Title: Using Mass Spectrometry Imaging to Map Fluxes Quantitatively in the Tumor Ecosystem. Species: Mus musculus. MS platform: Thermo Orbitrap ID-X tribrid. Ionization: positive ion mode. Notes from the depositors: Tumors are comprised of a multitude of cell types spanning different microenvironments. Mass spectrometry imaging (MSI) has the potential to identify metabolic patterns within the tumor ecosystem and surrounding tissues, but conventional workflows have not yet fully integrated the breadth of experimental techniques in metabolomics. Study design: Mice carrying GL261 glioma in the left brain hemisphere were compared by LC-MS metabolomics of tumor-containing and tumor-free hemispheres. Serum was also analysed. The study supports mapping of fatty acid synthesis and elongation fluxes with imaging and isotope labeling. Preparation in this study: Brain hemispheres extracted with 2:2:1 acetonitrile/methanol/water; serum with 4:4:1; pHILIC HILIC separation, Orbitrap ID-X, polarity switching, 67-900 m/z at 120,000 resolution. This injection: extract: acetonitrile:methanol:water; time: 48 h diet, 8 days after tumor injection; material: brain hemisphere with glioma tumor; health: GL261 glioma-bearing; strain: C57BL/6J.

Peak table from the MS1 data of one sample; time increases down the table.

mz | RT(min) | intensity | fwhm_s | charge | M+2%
314.915 | 10.38 | 7.1e3 | 181 | - | -
133.097 | 10.38 | 6.6e3 | 10 | - | -
188.070 | 10.38 | 6.2e3 | 33 | - | -
111.092 | 10.38 | 5.8e3 | 23 | - | -
125.071 | 10.38 | 4.7e3 | 45 | - | -
90.055 | 10.38 | 3.4e3 | 10 | - | -
427.378 | 10.38 | 2.6e3 | 31 | - | -
529.903 | 10.38 | 2.5e3 | 64 | - | -
189.123 | 10.38 | 2.4e3 | 10 | - | -
145.134 | 10.41 | 1.7e4 | 55 | - | -
131.118 | 10.41 | 7.9e3 | 41 | - | -
116.071 | 10.41 | 7.8e3 | 23 | - | -
72.081 | 10.41 | 6.5e3 | 8 | - | -
88.076 | 10.41 | 6.3e3 | 33 | - | -
103.075 | 10.41 | 6.3e3 | 10 | - | -
102.055 | 10.41 | 4.5e3 | 43 | - | -
116.107 | 10.41 | 4.1e3 | 21 | - | -
80.045 | 10.41 | 2.8e3 | 27 | - | -
75.055 | 10.41 | 2.5e3 | 27 | - | -
212.092 | 10.44 | 3.3e4 | 20 | - | -
255.098 | 10.44 | 7.0e3 | 20 | - | -
86.060 | 10.44 | 6.0e3 | 29 | - | -
99.055 | 10.44 | 4.9e3 | 21 | - | -
237.937 | 10.44 | 4.1e3 | 128 | - | -
113.071 | 10.44 | 3.6e3 | 39 | - | -
83.085 | 10.44 | 3.0e3 | 16 | - | -
161.128 | 10.48 | 1.3e4 | 8 | - | -
100.111 | 10.48 | 1.3e4 | 8 | - | -
189.135 | 10.48 | 3.5e3 | 12 | - | -
629.837 | 10.48 | 2.4e3 | 21 | - | -
173.477 | 10.51 | 1.2e4 | 27 | - | -
190.107 | 10.51 | 7.4e3 | 8 | - | -
123.100 | 10.51 | 6.2e3 | 35 | - | -
84.044 | 10.51 | 3.6e3 | 37 | - | -
90.055 | 10.51 | 2.9e3 | 12 | - | -
124.059 | 10.51 | 2.9e3 | 35 | - | -
142.086 | 10.51 | 2.8e3 | 176 | - | -
365.207 | 10.51 | 2.7e3 | 84 | - | -
460.837 | 10.51 | 2.4e3 | 43 | - | -
74.096 | 10.54 | 2.9e4 | 18 | - | -
123.054 | 10.54 | 7.3e3 | 57 | - | -
144.984 | 10.54 | 3.1e3 | 33 | - | -
112.050 | 10.58 | 1.1e4 | 14 | - | -
103.075 | 10.58 | 5.6e3 | 14 | - | -
144.102 | 10.58 | 4.4e3 | 16 | - | -
114.055 | 10.58 | 2.8e3 | 103 | - | -
116.071 | 10.61 | 7.2e3 | 14 | - | -
89.060 | 10.61 | 5.8e3 | 10 | - | -
132.102 | 10.61 | 5.8e3 | 22 | - | -
95.060 | 10.61 | 5.7e3 | 14 | - | -
83.086 | 10.61 | 5.1e3 | 18 | - | -
116.143 | 10.61 | 4.5e3 | 18 | - | -
157.029 | 10.61 | 4.5e3 | 45 | - | -
116.107 | 10.61 | 4.0e3 | 35 | - | -
145.134 | 10.64 | 1.3e4 | 10 | 1 | -
115.087 | 10.64 | 7.5e3 | 10 | - | -
72.081 | 10.64 | 7.5e3 | 20 | - | -
152.071 | 10.64 | 7.5e3 | 21 | - | -
131.118 | 10.64 | 7.3e3 | 12 | - | -
97.991 | 10.64 | 4.0e3 | 35 | - | -
96.044 | 10.64 | 3.7e3 | 25 | - | -
116.002 | 10.64 | 3.7e3 | 18 | - | -
252.144 | 10.64 | 2.8e3 | 39 | - | -
80.024 | 10.64 | 2.4e3 | 18 | - | -
101.071 | 10.64 | 2.4e3 | 10 | - | -
436.847 | 10.64 | 2.3e3 | 51 | - | -
137.069 | 10.67 | 1.9e4 | 10 | - | -
159.113 | 10.67 | 3.3e3 | 177 | - | -
110.071 | 10.70 | 1.4e4 | 29 | - | -
114.091 | 10.70 | 7.7e3 | 10 | - | -
95.060 | 10.70 | 5.5e3 | 10 | - | -
325.161 | 10.70 | 5.0e3 | 10 | - | -
118.065 | 10.70 | 4.2e3 | 27 | - | -
111.055 | 10.70 | 3.8e3 | 16 | - | -
91.054 | 10.70 | 3.7e3 | 33 | - | -
152.082 | 10.70 | 3.6e3 | 130 | - | -
137.046 | 10.70 | 3.1e3 | 10 | - | -
115.087 | 10.74 | 1.3e4 | 16 | - | -
161.165 | 10.74 | 1.1e4 | 20 | - | -
83.060 | 10.74 | 9.9e3 | 20 | - | -
158.154 | 10.74 | 6.7e3 | 23 | - | -
111.092 | 10.74 | 5.8e3 | 27 | - | -
93.045 | 10.74 | 5.4e3 | 27 | - | -
101.115 | 10.74 | 3.5e3 | 10 | - | -
90.055 | 10.74 | 2.8e3 | 20 | - | -
189.123 | 10.74 | 2.8e3 | 37 | - | -
127.050 | 10.74 | 2.6e3 | 16 | - | -
164.067 | 10.74 | 2.6e3 | 45 | - | -
154.061 | 10.74 | 2.4e3 | 14 | - | -
212.092 | 10.77 | 5.7e4 | 25 | - | -
352.928 | 10.77 | 3.8e4 | 39 | - | -
236.934 | 10.77 | 6.2e3 | 14 | - | -
374.910 | 10.77 | 5.2e3 | 35 | - | -
154.086 | 10.77 | 3.2e3 | 57 | - | -
75.100 | 10.77 | 3.1e3 | 20 | - | -
104.037 | 10.80 | 9.8e3 | 14 | - | -
99.055 | 10.80 | 5.4e3 | 25 | - | -
97.991 | 10.80 | 3.3e3 | 12 | - | -
83.086 | 10.80 | 2.7e3 | 10 | - | -
151.086 | 10.80 | 2.4e3 | 39 | - | -
257.149 | 10.80 | 2.4e3 | 21 | - | -
105.954 | 10.80 | 2.2e3 | 31 | - | -
80.049 | 10.84 | 1.2e4 | 18 | - | -
199.987 | 10.84 | 4.0e3 | 10 | - | -
151.096 | 10.84 | 3.1e3 | 35 | - | -
92.036 | 10.87 | 3.5e4 | 10 | - | -
147.112 | 10.87 | 9.7e3 | 14 | - | -
114.091 | 10.87 | 8.5e3 | 12 | - | -
206.154 | 10.87 | 4.9e3 | 43 | - | -
151.061 | 10.87 | 4.1e3 | 25 | - | -
204.088 | 10.87 | 2.4e3 | 27 | - | -
199.957 | 10.87 | 2.2e3 | 12 | - | -
113.107 | 10.90 | 7.6e3 | 18 | - | -
88.076 | 10.90 | 6.5e3 | 27 | - | -
163.133 | 10.90 | 4.2e3 | 14 | - | -
139.018 | 10.90 | 4.2e3 | 14 | - | -
390.891 | 10.90 | 3.8e3 | 103 | - | -
252.163 | 10.90 | 3.3e3 | 12 | - | -
198.149 | 10.90 | 3.0e3 | 49 | - | -
395.891 | 10.90 | 2.4e3 | 18 | - | -
147.112 | 10.93 | 5.3e4 | 16 | - | -
121.086 | 10.93 | 1.1e4 | 61 | - | -
105.045 | 10.93 | 9.9e3 | 20 | - | -
95.060 | 10.93 | 6.5e3 | 16 | - | -
89.060 | 10.93 | 5.4e3 | 8 | - | -
236.934 | 10.93 | 5.0e3 | 8 | - | -
157.028 | 10.93 | 4.8e3 | 8 | - | -
129.102 | 10.93 | 3.4e3 | 14 | - | -
107.070 | 10.93 | 2.5e3 | 16 | - | -
91.029 | 10.97 | 4.1e4 | 133 | - | -
112.051 | 10.97 | 1.2e4 | 20 | - | -
123.964 | 10.97 | 9.6e3 | 21 | - | -
83.060 | 10.97 | 7.9e3 | 51 | - | -
100.076 | 10.97 | 6.2e3 | 31 | - | -
111.055 | 10.97 | 5.1e3 | 20 | - | -
130.108 | 10.97 | 4.9e3 | 12 | - | -
90.055 | 10.97 | 4.8e3 | 21 | - | -
130.966 | 10.97 | 2.8e3 | 92 | - | -
78.009 | 10.97 | 2.7e3 | 219 | - | -
147.984 | 10.97 | 2.7e3 | 98 | - | -
123.040 | 10.97 | 2.4e3 | 47 | - | -
294.155 | 10.97 | 2.3e3 | 18 | - | -
136.062 | 11.00 | 2.8e4 | 240 | - | -
130.085 | 11.00 | 1.4e4 | 8 | - | -
184.073 | 11.00 | 5.9e3 | 43 | - | -
103.075 | 11.00 | 5.8e3 | 10 | - | -
213.073 | 11.00 | 4.4e3 | 78 | - | -
720.932 | 11.00 | 4.2e3 | 14 | - | -
105.055 | 11.00 | 4.0e3 | 29 | - | -
74.060 | 11.00 | 3.3e3 | 59 | - | -
499.041 | 11.03 | 1.8e4 | 16 | - | -
190.107 | 11.03 | 9.4e3 | 20 | - | -
345.059 | 11.03 | 7.2e3 | 16 | - | -
323.077 | 11.03 | 6.9e3 | 14 | - | -
675.005 | 11.03 | 5.7e3 | 16 | - | -
698.950 | 11.03 | 5.3e3 | 10 | - | -
129.102 | 11.03 | 3.9e3 | 16 | - | -
191.103 | 11.03 | 3.6e3 | 14 | - | -
193.133 | 11.03 | 3.6e3 | 80 | - | -
367.040 | 11.03 | 3.3e3 | 16 | - | -
137.060 | 11.03 | 3.0e3 | 23 | - | -
84.081 | 11.06 | 4.2e4 | 14 | - | -
84.080 | 11.06 | 1.1e4 | 12 | - | -
521.023 | 11.06 | 8.5e3 | 16 | - | -
696.987 | 11.06 | 6.1e3 | 12 | - | -
522.987 | 11.06 | 6.1e3 | 18 | - | -
544.968 | 11.06 | 5.1e3 | 12 | - | -
151.096 | 11.06 | 3.6e3 | 35 | - | -
405.025 | 11.06 | 3.3e3 | 12 | - | -
120.081 | 11.06 | 2.5e3 | 25 | - | -
92.036 | 11.10 | 4.5e4 | 10 | - | -
72.081 | 11.10 | 6.2e3 | 20 | - | -
214.927 | 11.10 | 4.6e3 | 20 | - | -
148.060 | 11.10 | 4.0e3 | 18 | - | -
93.045 | 11.10 | 3.9e3 | 10 | - | -
116.002 | 11.10 | 3.6e3 | 20 | - | -
239.135 | 11.10 | 2.3e3 | 78 | - | -
80.049 | 11.13 | 1.3e4 | 25 | - | -
173.478 | 11.13 | 1.2e4 | 66 | - | -
113.107 | 11.13 | 7.8e3 | 16 | - | -
75.100 | 11.13 | 5.2e3 | 23 | - | -
132.077 | 11.13 | 5.1e3 | 12 | - | -
125.071 | 11.13 | 4.4e3 | 33 | - | -
86.096 | 11.13 | 4.4e3 | 37 | - | -
543.005 | 11.13 | 4.1e3 | 18 | - | -
84.044 | 11.13 | 4.0e3 | 23 | - | -
129.066 | 11.13 | 3.6e3 | 74 | - | -
128.082 | 11.13 | 2.9e3 | 78 | - | -
114.091 | 11.16 | 1.0e4 | 31 | - | -
123.964 | 11.16 | 9.5e3 | 12 | - | -
123.100 | 11.16 | 6.4e3 | 31 | - | -
89.060 | 11.16 | 6.3e3 | 14 | - | -
158.154 | 11.16 | 6.3e3 | 8 | - | -
132.102 | 11.16 | 5.5e3 | 27 | - | -
99.055 | 11.16 | 4.8e3 | 12 | - | -
111.055 | 11.16 | 4.1e3 | 8 | - | -
137.046 | 11.16 | 4.0e3 | 29 | - | -
97.991 | 11.16 | 3.7e3 | 23 | - | -
74.060 | 11.16 | 2.4e3 | 10 | - | -
75.055 | 11.16 | 2.3e3 | 37 | - | -
